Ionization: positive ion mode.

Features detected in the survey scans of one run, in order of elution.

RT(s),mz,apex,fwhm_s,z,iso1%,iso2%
909,124.969,1.6e1,6,-,-,-
909,563.555,1.6e1,4,-,-,-
909,662.680,1.5e1,4,-,-,-
909,656.616,1.3e1,4,-,-,-
909,142.994,5.3e1,33,-,-,-
909,113.969,4.9e1,4,-,-,-
909,594.603,3.3e1,10,-,-,-
909,518.477,2.1e1,11,-,-,-
909,544.504,1.4e1,6,-,-,-
909,110.520,1.4e1,10,-,-,-
910,453.796,2.8e1,6,-,-,-
910,648.655,2.1e1,8,-,-,-
910,467.277,1.8e1,5,-,-,-
910,102.509,1.6e1,14,-,-,-
910,101.012,3.8e1,44,-,-,-
910,541.223,2.9e1,4,-,-,-
910,286.915,2.6e1,4,-,-,-
910,338.348,2.3e1,13,-,-,-
910,593.590,1.6e1,6,-,-,-
910,125.971,1.4e1,7,-,-,-
911,223.993,5.6e1,6,-,-,-
911,602.578,2.0e1,6,-,-,-
911,137.967,1.8e1,17,-,-,-
911,536.528,4.1e1,16,1,48,-
911,576.559,3.2e1,4,-,-,-
911,574.542,3.0e1,8,-,-,-
911,560.533,2.9e1,7,-,-,-
911,554.571,2.7e1,6,-,-,-
911,664.686,2.1e1,8,-,-,-
911,518.486,1.7e1,4,-,-,-
911,549.527,1.6e1,4,-,-,-
911,183.973,1.5e1,5,-,-,-
912,138.983,3.3e1,18,-,-,-
912,553.551,1.3e1,6,-,-,-
912,634.634,3.1e1,8,-,-,-
912,715.206,2.4e1,5,-,-,-
912,453.787,2.4e1,4,-,-,-
912,616.595,1.9e1,6,-,-,-
912,607.595,1.7e1,4,-,-,-
912,452.422,1.5e1,3,-,-,-
912,109.521,1.4e1,14,-,-,-
912,581.600,1.4e1,5,-,-,-
912,188.981,1.3e1,5,-,-,-
913,146.985,2.9e1,12,-,-,-
913,100.961,2.5e1,19,-,-,-
913,167.992,2.0e1,7,-,-,-
913,539.536,1.9e1,5,-,-,-
913,256.913,1.8e1,9,-,-,-
913,603.567,1.3e1,3,-,-,-
913,165.994,5.3e1,14,-,-,-
913,512.526,2.6e1,10,-,-,-
913,313.910,2.5e1,3,-,-,-
913,523.518,2.1e1,5,-,-,-
913,674.652,2.0e1,7,-,-,-
913,525.520,2.0e1,7,-,-,-
913,492.466,1.8e1,4,-,-,-
913,570.501,1.3e1,3,-,-,-
913,555.576,1.3e1,3,-,-,-
913,302.899,1.3e1,5,-,-,-
914,145.958,4.6e1,15,-,-,-
914,245.890,4.4e1,6,-,-,-
914,550.532,4.3e1,7,-,-,-
914,534.512,3.1e1,4,1,50,-
914,595.590,2.1e1,3,-,-,-
914,532.484,1.9e1,3,-,-,-
914,658.629,1.9e1,7,-,-,-
914,663.666,1.6e1,6,-,-,-
914,622.635,3.6e1,6,-,-,-
914,566.566,3.3e1,6,-,-,-
914,618.603,2.8e1,7,-,-,-
914,692.707,1.5e1,4,-,-,-
914,533.482,1.4e1,5,-,-,-
915,568.589,3.3e1,12,-,-,-
915,591.267,2.7e1,6,-,-,-
915,636.647,2.6e1,6,-,-,-
915,604.578,2.5e1,11,-,-,-
915,163.993,2.0e1,4,-,-,-
915,600.556,2.0e1,7,-,-,-
915,649.666,1.9e1,5,-,-,-
915,661.656,1.9e1,2,-,-,-
915,644.626,1.7e1,4,-,-,-
915,592.587,3.3e1,16,-,-,-
915,509.497,2.3e1,5,-,-,-
916,186.982,6.2e1,11,-,-,-
916,648.644,2.5e1,6,-,-,-
916,156.996,2.4e1,7,-,-,-
916,542.559,1.5e1,7,-,-,-
916,468.464,1.5e1,4,-,-,-
916,223.997,5.3e1,8,-,-,-
916,101.510,4.4e1,38,-,-,-
916,113.968,4.1e1,34,-,-,-
916,241.891,3.5e1,7,-,-,-
916,117.963,2.5e1,23,-,-,-
916,338.344,2.5e1,5,-,-,-
916,154.971,2.2e1,7,-,-,-
916,558.496,1.7e1,4,-,-,-
916,354.942,1.5e1,4,-,-,-
916,113.522,1.5e1,3,-,-,-
917,620.626,3.4e1,15,-,-,-
917,540.558,2.9e1,3,-,-,-
917,630.603,2.2e1,10,-,-,-
917,579.576,2.1e1,4,-,-,-
917,286.914,1.9e1,4,-,-,-
917,207.020,1.3e1,7,-,-,-
917,100.014,6.4e1,41,-,-,-
917,546.512,2.6e1,23,-,-,-
917,532.499,2.4e1,4,-,-,-
918,560.519,3.4e1,2,1,50,-
918,607.607,2.1e1,10,-,-,-
918,674.671,2.0e1,6,-,-,-
918,652.696,1.8e1,4,-,-,-
918,101.962,1.4e1,4,-,-,-
918,304.902,1.3e1,5,-,-,-
918,223.992,5.6e1,8,-,-,-
918,586.528,2.6e1,5,-,-,-
918,593.584,2.1e1,7,-,-,-
918,399.322,1.7e1,3,-,-,-
918,589.246,1.4e1,4,-,-,-
919,144.990,4.8e1,4,-,-,-
919,574.533,3.2e1,14,-,-,-
919,520.487,2.6e1,15,-,-,-
919,512.519,2.4e1,5,-,-,-
919,602.570,2.4e1,5,-,-,-
919,658.622,1.9e1,4,-,-,-
919,535.510,1.8e1,4,-,-,-
919,572.529,1.7e1,4,-,-,-
919,783.583,1.3e1,7,-,-,-
919,608.623,3.5e1,11,-,-,-
919,650.660,2.5e1,5,-,-,-
919,549.528,2.4e1,8,-,-,-
919,568.196,2.2e1,4,-,-,-
919,565.553,1.9e1,4,-,-,-
920,550.532,5.3e1,5,-,-,-
920,794.587,3.9e1,12,-,-,-
920,284.918,3.5e1,10,-,-,-
920,582.598,3.4e1,5,-,-,-
920,525.528,2.0e1,4,-,-,-
920,163.997,1.4e1,10,-,-,-
920,165.996,4.7e1,6,-,-,-
920,508.487,2.9e1,12,-,-,-
920,660.656,2.0e1,6,-,-,-
920,183.974,1.9e1,9,-,-,-
920,244.896,1.7e1,5,-,-,-
920,597.613,1.7e1,5,-,-,-
920,302.904,1.6e1,8,-,-,-
921,566.573,4.3e1,10,-,-,-
921,592.597,3.9e1,3,-,-,-
921,496.491,3.5e1,14,-,-,-
921,590.558,3.5e1,5,-,-,-
921,500.528,1.5e1,13,-,-,-
921,700.695,1.5e1,4,-,-,-
921,589.557,1.4e1,5,-,-,-
921,101.966,1.4e1,12,-,-,-
921,611.642,1.4e1,6,-,-,-
921,124.969,1.3e1,7,-,-,-
921,112.975,1.2e1,4,-,-,-
921,103.960,2.2e1,4,-,-,-
921,518.479,1.7e1,5,-,-,-
922,799.536,4.6e1,4,1,57,-
922,580.588,4.0e1,3,-,-,-
922,494.482,2.7e1,9,3,62,-
922,646.641,2.4e1,3,-,-,-
922,605.598,2.3e1,5,-,-,-
922,102.132,1.4e1,6,-,-,-
922,544.496,1.4e1,5,-,-,-
922,562.542,4.0e1,22,-,-,-
922,114.020,2.6e1,6,-,-,-
922,137.969,1.7e1,7,-,-,-
922,675.683,1.3e1,5,-,-,-
923,592.584,3.7e1,3,-,-,-
923,522.507,3.5e1,4,-,-,-
923,158.969,3.3e1,12,-,-,-
923,616.576,3.2e1,7,-,-,-
923,795.585,2.6e1,5,-,-,-
923,600.563,2.6e1,3,-,-,-
923,100.959,2.2e1,6,-,-,-
923,591.572,2.2e1,18,-,-,-
923,640.596,1.8e1,4,-,-,-
923,678.701,1.4e1,4,-,-,-
923,534.509,4.2e1,24,-,-,-
923,620.609,4.0e1,9,-,-,-
923,554.580,3.9e1,4,-,-,-
923,602.580,3.0e1,9,-,-,-
923,610.629,2.9e1,4,-,-,-
923,532.485,2.2e1,7,-,-,-
923,715.213,1.8e1,3,-,-,-
923,509.493,1.7e1,6,-,-,-
923,136.029,1.5e1,6,-,-,-
924,536.526,5.1e1,17,-,-,-
924,594.595,3.6e1,4,-,-,-
924,624.659,2.5e1,3,-,-,-
924,661.639,2.0e1,6,-,-,-
924,619.604,1.7e1,6,-,-,-
924,354.942,1.4e1,4,-,-,-
924,656.618,1.3e1,4,-,-,-
924,145.961,5.5e1,5,-,-,-
924,510.507,4.3e1,19,-,-,-
924,568.582,3.1e1,4,-,-,-
924,700.653,1.8e1,3,-,-,-
924,103.962,1.8e1,4,-,-,-
924,401.289,1.8e1,3,-,-,-
924,492.457,1.8e1,8,-,-,-
924,156.994,1.6e1,3,-,-,-
925,618.604,3.9e1,6,-,-,-
925,521.492,2.1e1,8,-,-,-
925,549.537,2.0e1,2,-,-,-
925,385.298,1.4e1,6,-,-,-
926,144.986,6.2e1,22,-,-,-
926,590.565,3.6e1,3,-,-,-
926,520.493,3.0e1,10,-,-,-
926,582.608,2.8e1,4,-,-,-
926,644.622,2.6e1,6,-,-,-
926,692.709,1.6e1,4,-,-,-
926,530.475,1.3e1,3,-,-,-
926,538.538,5.3e1,10,-,-,-
926,526.542,4.0e1,9,-,-,-
926,453.794,3.1e1,8,-,-,-
926,609.616,2.3e1,6,-,-,-
926,674.654,2.1e1,6,-,-,-
926,783.584,1.8e1,11,-,-,-
926,684.638,1.5e1,5,-,-,-
926,583.604,1.4e1,4,-,-,-
926,391.286,1.4e1,3,-,-,-
927,576.554,3.9e1,17,-,-,-
927,632.624,3.2e1,5,-,-,-
927,567.564,2.6e1,5,-,-,-
927,354.947,1.3e1,7,-,-,-
927,563.553,2.1e1,6,-,-,-
927,702.693,2.0e1,5,-,-,-
927,678.710,1.7e1,3,-,-,-
927,715.196,1.7e1,3,-,-,-
927,466.431,1.6e1,4,-,-,-
928,638.661,3.0e1,4,-,-,-
928,607.605,2.4e1,5,-,-,-
928,555.584,1.8e1,5,-,-,-
928,524.526,5.1e1,19,-,-,-
928,540.552,3.9e1,11,-,-,-
928,579.569,2.5e1,11,-,-,-
928,518.486,1.8e1,6,-,-,-
928,598.634,1.6e1,5,-,-,-
929,551.542,3.0e1,10,-,-,-
929,624.647,2.9e1,4,-,-,-
929,313.909,2.4e1,8,-,-,-
929,575.536,2.1e1,4,-,-,-
929,605.601,1.7e1,2,-,-,-
930,144.987,6.0e1,14,-,-,-
930,606.600,4.9e1,14,-,-,-
930,604.589,3.9e1,12,-,-,-
930,648.647,3.5e1,5,-,-,-
930,644.611,2.7e1,13,-,-,-
930,676.679,2.6e1,5,-,-,-
930,630.606,2.4e1,5,-,-,-
930,532.495,2.2e1,4,-,-,-
930,542.565,2.0e1,6,-,-,-
930,647.649,2.0e1,5,-,-,-
930,518.473,1.9e1,7,-,-,-
930,587.547,1.5e1,5,-,-,-
930,124.967,1.3e1,9,-,-,-
930,602.567,3.2e1,8,-,-,-
930,498.506,2.5e1,3,-,-,-
930,482.480,2.4e1,6,-,-,-
930,103.959,2.2e1,11,-,-,-
930,579.580,2.1e1,5,-,-,-
930,795.599,1.8e1,3,-,-,-
930,300.903,1.5e1,5,-,-,-
931,526.538,3.5e1,4,-,-,-
931,245.887,3.3e1,11,-,-,-
931,241.889,2.8e1,9,-,-,-
931,645.624,1.9e1,7,-,-,-
931,521.510,1.5e1,4,-,-,-
931,633.626,1.5e1,4,-,-,-
931,110.522,1.5e1,8,-,-,-
931,102.091,1.5e1,6,-,-,-
931,671.648,1.4e1,4,-,-,-
931,302.909,1.3e1,4,-,-,-
931,596.611,3.0e1,6,-,-,-
931,581.588,2.6e1,8,-,-,-
931,441.338,2.6e1,3,-,-,-
931,535.509,1.9e1,13,-,-,-
931,167.993,1.6e1,7,-,-,-
931,504.455,1.4e1,3,-,-,-
932,538.545,6.2e1,8,1,49,-
932,512.521,3.5e1,18,-,-,-
932,146.986,3.4e1,15,-,-,-
932,182.197,2.9e1,5,-,-,-
932,484.501,2.1e1,4,-,-,-
932,589.551,1.9e1,4,-,-,-
932,507.291,1.8e1,5,-,-,-
932,514.542,1.7e1,9,-,-,-
932,102.132,1.3e1,8,-,-,-
932,576.551,4.9e1,5,1,54,-
932,562.546,4.2e1,5,-,-,-
932,586.536,2.7e1,8,-,-,-
932,399.323,2.1e1,7,-,-,-
932,663.676,1.6e1,12,-,-,-
932,656.602,1.5e1,5,-,-,-
932,224.994,1.5e1,4,-,-,-
933,223.995,5.4e1,32,-,-,-
933,536.520,5.3e1,6,-,-,-
933,524.521,4.8e1,3,-,-,-
933,245.883,3.2e1,4,-,-,-
933,662.655,2.9e1,6,-,-,-
933,638.679,2.4e1,5,-,-,-
933,603.570,2.0e1,8,-,-,-
933,511.509,1.7e1,4,-,-,-
933,564.558,5.8e1,22,-,-,-
933,522.511,4.4e1,18,1,53,-
933,650.669,3.0e1,12,-,-,-
933,498.510,3.0e1,8,-,-,-
933,664.675,2.5e1,10,-,-,-
933,670.642,1.7e1,3,-,-,-
933,163.996,1.5e1,7,-,-,-
934,646.636,3.5e1,4,-,-,-
934,656.622,2.0e1,6,-,-,-
934,616.585,3.6e1,10,-,-,-
934,520.495,3.2e1,12,-,-,-
934,546.509,2.8e1,12,-,-,-
934,506.478,2.3e1,4,-,-,-
934,625.652,1.7e1,5,-,-,-
934,601.552,1.7e1,6,-,-,-
934,484.385,1.5e1,7,-,-,-
934,559.496,1.4e1,6,-,-,-
935,578.570,5.9e1,15,-,-,-
935,286.922,1.9e1,7,-,-,-
935,928.268,1.3e1,5,-,-,-
935,594.606,5.8e1,9,-,-,-
935,536.528,4.7e1,5,-,-,-
935,618.599,3.7e1,7,-,-,-
935,623.631,3.3e1,5,-,-,-
935,600.566,2.9e1,4,-,-,-
935,597.623,2.0e1,14,-,-,-
935,544.489,1.9e1,6,-,-,-
935,154.974,1.6e1,4,-,-,-
936,186.982,5.3e1,19,-,-,-
936,610.620,3.8e1,9,-,-,-
936,650.656,3.8e1,4,-,-,-
936,644.601,2.8e1,6,-,-,-
936,284.915,2.6e1,6,-,-,-
936,603.560,2.4e1,5,-,-,-
936,688.671,2.1e1,5,-,-,-
936,482.467,2.1e1,3,-,-,-
936,313.916,1.9e1,3,-,-,-
936,702.693,1.9e1,3,-,-,-
936,651.669,1.9e1,8,-,-,-
936,590.574,4.6e1,9,-,-,-
936,618.431,1.3e1,3,-,-,-
937,407.336,4.7e1,4,-,-,-
937,596.620,3.8e1,4,-,-,-
937,588.552,3.7e1,3,-,-,-
937,525.524,2.3e1,7,-,-,-
937,633.629,2.2e1,4,-,-,-
937,933.644,2.1e1,2,-,-,-
937,182.200,1.7e1,6,-,-,-
937,623.650,1.5e1,2,-,-,-
937,571.494,1.4e1,4,-,-,-
937,145.960,4.2e1,21,-,-,-
937,553.557,2.9e1,3,-,-,-
937,577.560,2.5e1,6,-,-,-
937,595.607,2.4e1,5,-,-,-
937,537.525,2.3e1,5,-,-,-
937,700.679,2.3e1,8,-,-,-
937,539.553,2.2e1,4,-,-,-
937,114.015,1.9e1,6,-,-,-
937,704.710,1.4e1,6,-,-,-
938,622.631,4.6e1,10,-,-,-
938,496.499,3.0e1,5,-,-,-
938,579.574,2.7e1,3,-,-,-
938,637.660,2.5e1,5,-,-,-
938,182.195,2.1e1,8,-,-,-
938,527.550,1.7e1,10,-,-,-
938,167.994,1.4e1,5,-,-,-
938,782.578,4.7e1,19,-,-,-
938,560.526,3.2e1,13,-,-,-
938,572.521,3.0e1,4,-,-,-
938,541.561,2.6e1,8,-,-,-
938,605.578,2.3e1,6,-,-,-
938,453.789,1.9e1,8,-,-,-
938,399.315,1.5e1,4,-,-,-
938,136.024,1.3e1,7,-,-,-
939,564.549,5.3e1,3,-,-,-
939,624.653,3.4e1,8,-,-,-
939,551.550,3.2e1,5,-,-,-
939,619.599,1.9e1,3,-,-,-
939,528.561,1.8e1,4,-,-,-
939,504.455,1.5e1,5,-,-,-
939,559.512,1.3e1,4,-,-,-
939,576.561,5.0e1,6,-,-,-
939,650.662,3.7e1,8,-,-,-
939,646.628,3.3e1,4,-,-,-
939,652.662,2.9e1,3,-,-,-
939,158.964,2.8e1,6,-,-,-
939,128.955,1.5e1,5,-,-,-
939,500.524,1.3e1,4,-,-,-
939,530.475,1.3e1,5,-,-,-
940,608.620,5.6e1,17,-,-,-
940,620.622,4.8e1,11,-,-,-
940,662.670,3.4e1,9,-,-,-
940,553.564,3.0e1,7,-,-,-
940,558.518,2.3e1,6,-,-,-
940,523.513,2.2e1,4,-,-,-
